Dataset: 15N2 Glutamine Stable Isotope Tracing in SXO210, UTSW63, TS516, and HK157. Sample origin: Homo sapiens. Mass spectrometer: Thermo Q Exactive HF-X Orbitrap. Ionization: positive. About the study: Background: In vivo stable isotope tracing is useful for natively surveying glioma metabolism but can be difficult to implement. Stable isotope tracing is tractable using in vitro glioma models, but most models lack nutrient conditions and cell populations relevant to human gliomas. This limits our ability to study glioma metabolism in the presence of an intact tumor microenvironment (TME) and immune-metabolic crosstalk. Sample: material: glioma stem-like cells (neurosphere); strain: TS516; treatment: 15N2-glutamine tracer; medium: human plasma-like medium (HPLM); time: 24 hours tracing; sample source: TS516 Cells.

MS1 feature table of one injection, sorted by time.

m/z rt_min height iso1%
243.157 11.73 4.0e4 -
133.068 11.74 2.7e4 -
157.097 11.78 2.5e4 -
338.907 11.80 2.6e4 -
115.086 11.82 3.4e5 -
184.919 11.82 5.7e4 -
162.034 11.84 2.4e5 -
177.060 11.84 2.8e4 -
510.837 11.84 2.6e4 -
176.875 11.86 5.7e4 -
315.969 11.86 5.6e4 -
250.891 11.86 4.6e4 -
224.834 11.86 4.3e4 -
83.061 11.86 4.2e4 -
149.044 11.86 2.7e4 -
372.070 11.86 2.5e4 -
90.074 11.90 4.5e4 -
487.211 11.92 3.5e5 -
252.048 11.94 4.3e4 -
531.175 11.94 3.5e4 -
166.086 11.94 3.0e4 -
224.907 11.94 2.9e4 -
219.026 11.94 2.8e4 -
352.054 11.94 2.6e4 -
224.832 11.96 5.6e4 -
143.106 11.96 2.9e4 -
509.193 11.98 7.6e4 -
488.215 12.00 6.2e4 -
156.990 12.00 2.7e4 -
122.088 12.00 2.7e4 -
115.094 12.00 2.6e4 -
159.112 12.02 2.7e4 -
170.128 12.04 2.6e5 -
195.122 12.04 3.3e4 -
309.093 12.06 3.2e4 -
118.064 12.06 2.8e4 -
162.034 12.08 2.6e5 -
122.107 12.08 5.2e4 -
77.071 12.08 3.2e4 -
134.117 12.13 2.8e4 -
197.016 12.13 2.7e4 -
123.055 12.15 3.5e5 7
456.817 12.15 3.3e4 -
434.866 12.15 2.9e4 -
171.148 12.17 4.1e5 -
184.888 12.17 4.4e4 -
148.060 12.17 3.2e4 -
470.841 12.17 3.2e4 -
194.854 12.17 2.8e4 -
139.050 12.17 2.8e4 -
412.887 12.17 2.6e4 -
200.862 12.19 6.2e4 -
240.883 12.19 3.4e4 -
216.836 12.19 3.1e4 -
365.206 12.19 2.7e4 -
558.787 12.21 2.9e4 -
122.057 12.23 5.3e4 -
178.880 12.23 4.4e4 -
161.128 12.23 3.2e4 -
132.084 12.23 2.9e4 -
178.035 12.23 2.5e4 -
162.906 12.25 8.1e4 -
325.159 12.25 4.3e4 -
122.074 12.25 2.6e4 -
194.102 12.27 2.9e4 -
472.790 12.27 2.6e4 -
164.091 12.31 2.8e4 -
78.955 12.33 2.9e5 -
373.097 12.33 4.1e4 -
299.923 12.33 2.9e4 -
312.943 12.33 2.5e4 -
160.096 12.37 2.6e4 -
125.107 12.39 4.5e4 -
158.165 12.39 3.1e4 -
316.954 12.41 3.4e4 -
158.012 12.41 3.2e4 -
209.012 12.41 2.7e4 -
252.971 12.43 2.6e4 -
122.106 12.45 5.8e4 -
294.876 12.45 3.0e4 -
75.055 12.47 3.7e5 -
668.813 12.47 2.9e4 -
168.945 12.49 3.7e4 -
122.083 12.51 8.9e4 -
162.034 12.54 3.3e5 -
454.867 12.54 3.3e4 -
526.811 12.54 3.0e4 -
466.139 12.54 2.6e4 -
552.832 12.56 2.9e4 -
281.050 12.56 2.7e4 -
136.061 12.58 1.9e5 -
162.899 12.58 5.2e4 -
234.917 12.58 2.7e4 -
334.910 12.58 2.6e4 -
153.063 12.60 5.3e4 -
139.061 12.60 4.7e4 -
171.131 12.60 3.1e4 -
122.087 12.66 3.2e4 -
338.907 12.66 3.0e4 -
299.923 12.66 2.9e4 -
208.934 12.66 2.6e4 -
690.793 12.68 3.7e4 -
299.060 12.68 3.1e4 -
215.027 12.68 2.6e4 -
246.180 12.70 3.1e5 13
90.074 12.70 5.3e4 -
122.096 12.70 3.3e4 -
232.061 12.72 4.3e4 -
220.966 12.72 3.3e4 -
476.795 12.72 2.8e4 -
89.072 12.72 2.5e4 -
449.113 12.74 3.6e4 -
339.969 12.74 3.0e4 -
209.012 12.74 2.6e4 -
394.946 12.76 3.3e4 -
141.065 12.76 3.2e4 -
179.990 12.76 2.9e4 -
180.044 12.76 2.8e4 -
186.037 12.76 2.6e4 -
166.107 12.78 2.6e5 -
171.132 12.78 3.1e4 -
72.044 12.80 3.1e4 -
382.013 12.82 2.5e5 15
304.065 12.82 2.5e5 -
388.021 12.82 1.3e5 -
248.034 12.82 8.1e4 -
285.068 12.82 7.3e4 -
346.046 12.82 4.8e4 -
523.941 12.82 3.3e4 -
366.040 12.84 4.2e5 12
194.044 12.84 1.6e5 -
403.995 12.84 1.6e5 -
189.073 12.84 1.5e5 -
315.078 12.84 1.3e5 -
258.060 12.84 7.8e4 -
172.975 12.84 7.3e4 -
122.106 12.84 7.1e4 -
286.055 12.84 6.4e4 -
581.972 12.84 5.8e4 -
479.977 12.84 5.7e4 -
406.055 12.84 5.1e4 -
597.946 12.84 4.9e4 -
180.086 12.84 4.6e4 -
501.959 12.84 4.5e4 -
419.314 12.84 2.6e4 -
276.070 12.86 1.2e5 -
485.985 12.86 5.9e4 -
410.003 12.86 5.8e4 -
425.977 12.86 5.1e4 -
397.987 12.86 5.1e4 -
419.969 12.86 5.0e4 -
555.145 12.86 4.5e4 -
145.007 12.86 3.9e4 -
240.049 12.86 3.7e4 -
195.122 12.86 3.5e4 -
85.028 12.86 3.4e4 -
365.206 12.86 3.1e4 -
148.060 12.86 2.8e4 -
464.003 12.88 1.2e5 -
421.172 12.88 4.5e4 -
305.068 12.88 3.6e4 -
150.026 12.88 3.3e4 -
118.065 12.88 3.2e4 -
206.066 12.88 2.9e4 -
143.106 12.88 2.6e4 -
177.086 12.88 2.6e4 -
158.165 12.88 2.6e4 -
191.076 12.90 1.3e5 -
224.831 12.90 7.9e4 -
129.102 12.90 6.4e4 -
112.075 12.90 4.1e4 -
77.071 12.90 3.9e4 -
235.080 12.90 3.6e4 -
221.070 12.90 3.0e4 -
399.142 12.90 2.9e4 -
207.050 12.91 5.6e4 -
223.080 12.91 4.4e4 -
293.097 12.91 3.4e4 -
352.970 12.91 3.2e4 -
136.061 12.93 1.5e5 -
214.090 12.93 7.9e4 -
171.148 12.95 4.0e5 -
276.961 12.95 6.6e4 -
147.116 12.95 5.2e4 -
167.996 12.95 4.2e4 -
147.117 12.95 3.0e4 -
363.045 12.97 9.5e4 -
385.027 12.97 6.1e4 -
405.198 12.97 5.5e4 -
169.094 12.97 5.4e4 -
270.953 12.97 4.8e4 -
327.079 12.97 4.7e4 -
454.876 12.97 3.8e4 -
110.060 12.97 3.4e4 -
502.996 12.97 3.2e4 -
432.084 12.97 3.0e4 -
481.014 12.97 2.9e4 -
140.985 12.99 1.9e5 -
254.979 12.99 8.6e4 -
232.997 12.99 2.8e4 -
151.096 12.99 2.6e4 -
126.970 13.01 2.4e5 -
122.057 13.01 6.5e4 -
311.133 13.01 3.6e4 -
269.098 13.01 3.4e4 -
676.798 13.01 2.6e4 -
250.024 13.03 1.5e5 -
117.065 13.03 3.1e4 -
121.101 13.03 3.0e4 -
393.907 13.05 3.3e4 -
136.061 13.07 2.0e5 -
124.085 13.07 3.6e4 -
518.971 13.07 2.9e4 -
292.935 13.09 3.0e4 -
263.027 13.09 2.8e4 -
394.946 13.11 3.1e4 -
202.068 13.11 3.0e4 -
432.886 13.11 3.0e4 -
138.074 13.13 3.9e4 -
476.795 13.13 2.7e4 -
438.883 13.13 2.6e4 -
82.026 13.13 2.5e4 -
512.842 13.15 4.2e4 -
300.940 13.15 2.7e4 -
75.055 13.17 3.4e5 -
130.061 13.19 3.2e4 -
317.004 13.19 3.0e4 -
194.102 13.19 2.8e4 -
510.837 13.19 2.7e4 -
171.149 13.21 4.2e5 -
430.087 13.23 1.8e5 -
90.074 13.23 4.8e4 -
144.982 13.23 3.2e4 -
89.079 13.23 2.9e4 -
356.891 13.23 2.6e4 -
266.865 13.27 3.6e4 -
826.713 13.27 2.9e4 -
194.997 13.27 2.9e4 -
95.060 13.28 3.0e5 -
105.042 13.28 3.7e4 -
465.145 13.30 5.8e4 -
394.874 13.30 5.6e4 -
190.071 13.30 4.0e4 -
260.906 13.30 3.1e4 -
215.027 13.30 2.9e4 -
373.954 13.30 2.9e4 -
281.050 13.32 3.0e4 -
419.314 13.34 3.1e4 -
158.153 13.36 5.9e4 -
83.061 13.36 5.6e4 -
220.925 13.36 3.5e4 -
122.073 13.36 3.3e4 -
155.070 13.36 2.7e4 -
172.116 13.38 3.2e4 -
149.023 13.40 3.5e5 -
139.111 13.40 6.4e4 -
355.943 13.40 3.0e4 -
480.851 13.40 2.7e4 -
221.016 13.42 1.2e5 -
382.043 13.42 6.8e4 -
461.899 13.42 5.4e4 -
341.017 13.42 4.4e4 -
418.891 13.42 3.9e4 -
382.875 13.42 3.4e4 -
222.087 13.42 3.0e4 -
130.097 13.44 2.7e5 -
227.060 13.44 1.5e5 -
293.987 13.44 1.1e5 -
224.833 13.44 1.0e5 -
406.850 13.44 8.4e4 -
122.078 13.44 8.1e4 -
122.106 13.44 7.4e4 -
448.115 13.44 6.6e4 -
157.108 13.44 5.1e4 -
316.954 13.44 5.0e4 -
297.081 13.44 4.5e4 -
526.811 13.44 4.2e4 -
299.942 13.44 3.9e4 -
690.794 13.44 3.5e4 -
163.037 13.44 3.4e4 -
802.754 13.44 3.4e4 -
722.742 13.44 3.3e4 -
110.071 13.44 3.1e4 -
378.873 13.44 3.0e4 -
157.097 13.44 2.8e4 -
274.943 13.44 2.7e4 -
175.122 13.46 4.1e5 -
158.092 13.46 2.6e5 -
175.114 13.46 2.0e5 -
352.920 13.46 1.1e5 -
175.125 13.46 1.0e5 -
175.127 13.46 7.4e4 -
146.081 13.46 5.6e4 -
72.081 13.46 5.3e4 -
93.021 13.46 4.6e4 -
179.990 13.46 4.1e4 -
222.984 13.46 4.0e4 -
253.095 13.46 3.1e4 -
588.799 13.46 3.0e4 -
318.933 13.46 2.6e4 -
371.100 13.48 2.2e5 -
112.086 13.48 1.4e5 -
175.132 13.48 9.9e4 -
176.875 13.48 4.4e4 -
810.739 13.48 3.9e4 -
470.841 13.48 3.3e4 -
545.996 13.48 3.1e4 -
232.060 13.48 2.9e4 -
144.065 13.50 5.5e4 -
186.123 13.50 4.9e4 -
512.841 13.50 4.8e4 -
194.102 13.50 4.1e4 -
300.859 13.50 3.8e4 -
117.065 13.50 3.6e4 -
296.102 13.50 3.1e4 -
393.907 13.50 2.9e4 -
89.055 13.50 2.8e4 -
89.086 13.50 2.7e4 -
116.070 13.52 4.3e5 -
359.027 13.52 8.0e4 -
370.981 13.52 6.3e4 -
470.850 13.52 5.2e4 -
338.907 13.52 4.3e4 -
542.814 13.52 4.1e4 -
412.887 13.52 3.9e4 -
139.050 13.52 3.0e4 -
186.081 13.52 3.0e4 -
131.129 13.52 2.8e4 -
222.000 13.54 4.7e5 -
221.083 13.54 4.0e5 -
393.946 13.54 2.6e5 16
176.115 13.54 2.1e5 -
161.050 13.54 1.6e5 -
280.982 13.54 1.3e5 -
225.042 13.54 1.0e5 -
190.107 13.54 9.9e4 -
293.933 13.54 8.0e4 -
119.081 13.54 6.8e4 -
114.102 13.54 5.2e4 -
118.068 13.54 5.0e4 -
652.839 13.54 4.8e4 -
223.080 13.54 4.5e4 -
145.008 13.54 4.3e4 -
100.039 13.54 4.3e4 -
150.026 13.54 4.3e4 -
228.195 13.54 3.8e4 -
147.076 13.54 3.5e4 -
276.977 13.54 3.2e4 -
89.079 13.54 2.8e4 -
513.893 13.54 2.6e4 -
175.076 13.56 2.1e5 -
391.910 13.56 1.5e5 -
197.100 13.56 1.1e5 -
256.983 13.56 9.9e4 -
409.920 13.56 9.8e4 -
97.039 13.56 6.8e4 -
297.959 13.56 5.8e4 -
368.999 13.56 5.6e4 -
558.787 13.56 5.6e4 -
98.060 13.56 5.5e4 -
187.126 13.56 5.0e4 -
213.159 13.56 4.9e4 -
104.107 13.56 4.6e4 -
219.082 13.56 4.4e4 -
168.945 13.56 4.3e4 -
158.012 13.56 3.7e4 -
132.084 13.56 3.6e4 -
240.094 13.56 3.1e4 -
299.977 13.58 1.1e5 -
248.058 13.58 7.1e4 -
572.825 13.58 7.0e4 -
193.001 13.58 6.0e4 -
109.076 13.58 5.1e4 -
376.837 13.58 4.6e4 -
456.812 13.58 2.9e4 -
340.949 13.60 9.8e4 -
322.909 13.60 6.0e4 -
175.128 13.60 5.2e4 -
419.314 13.60 3.9e4 -
299.923 13.60 3.5e4 -
449.113 13.60 2.7e4 -
82.945 13.60 2.6e4 -
194.117 13.62 1.4e5 -
257.967 13.62 1.3e5 -
203.060 13.62 1.1e5 -
143.039 13.62 1.0e5 -
257.932 13.62 9.4e4 -
438.839 13.62 9.0e4 -
220.966 13.62 6.3e4 -
124.039 13.62 5.4e4 -
250.891 13.62 4.8e4 -
278.902 13.62 4.4e4 -
337.940 13.62 3.6e4 -
786.781 13.62 3.2e4 -
77.623 13.62 2.6e4 -
351.936 13.63 1.9e5 -
402.178 13.63 1.5e5 34
293.003 13.63 8.4e4 -
90.074 13.63 5.2e4 -
172.152 13.63 4.6e4 -
